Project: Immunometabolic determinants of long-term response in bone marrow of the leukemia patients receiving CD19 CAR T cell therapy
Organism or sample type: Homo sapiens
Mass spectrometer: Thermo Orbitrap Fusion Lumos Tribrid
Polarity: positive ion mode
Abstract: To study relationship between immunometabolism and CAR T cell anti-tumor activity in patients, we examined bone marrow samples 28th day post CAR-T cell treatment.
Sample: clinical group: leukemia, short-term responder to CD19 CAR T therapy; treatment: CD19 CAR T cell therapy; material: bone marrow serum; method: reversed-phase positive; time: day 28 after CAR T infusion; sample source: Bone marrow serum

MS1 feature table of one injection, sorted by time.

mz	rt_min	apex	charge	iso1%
472.3031	8.84	1.9e6	-	-
506.2407	8.84	1.1e6	-	-
339.2683	8.84	9.2e5	-	-
445.1775	8.85	2.1e6	-	-
172.1696	8.85	1.7e6	-	-
467.1592	8.85	9.5e5	-	-
480.2128	8.86	3.9e6	1	29
352.2247	8.91	1.6e6	-	-
588.4318	8.92	1.1e6	1	31
632.4581	8.92	8.9e5	1	33
149.0233	8.93	2.1e6	-	-
226.1228	8.93	2.0e6	-	-
177.0548	8.93	1.1e6	-	-
544.4054	8.94	1.5e6	-	-
472.3032	8.95	2.6e6	-	-
506.2408	8.95	1.8e6	-	-
507.2405	8.95	1.1e6	-	-
339.2683	8.95	1.1e6	-	-
422.3267	8.96	3.1e6	-	-
372.3108	8.96	2.4e6	-	-
209.1536	8.98	4.2e6	1	15
597.2706	8.98	2.1e6	1	39
500.3792	8.99	1.6e6	1	30
456.3531	9.00	1.3e6	1	26
179.1068	9.00	8.3e5	-	-
308.1260	9.00	7.8e5	-	-
277.2162	9.01	1.0e6	-	-
335.2195	9.01	9.3e5	-	-
178.2883	9.01	8.5e5	-	-
547.2185	9.01	7.4e5	-	-
269.1382	9.02	7.3e5	-	-
464.3322	9.03	7.5e5	-	-
287.2008	9.04	4.4e6	1	20
460.2037	9.04	3.1e6	1	29
606.1844	9.04	1.8e6	-	-
191.1067	9.04	1.6e6	-	-
607.1839	9.04	1.5e6	1	58
205.1223	9.04	1.2e6	-	-
237.1851	9.04	1.2e6	-	-
255.1955	9.04	1.1e6	-	-
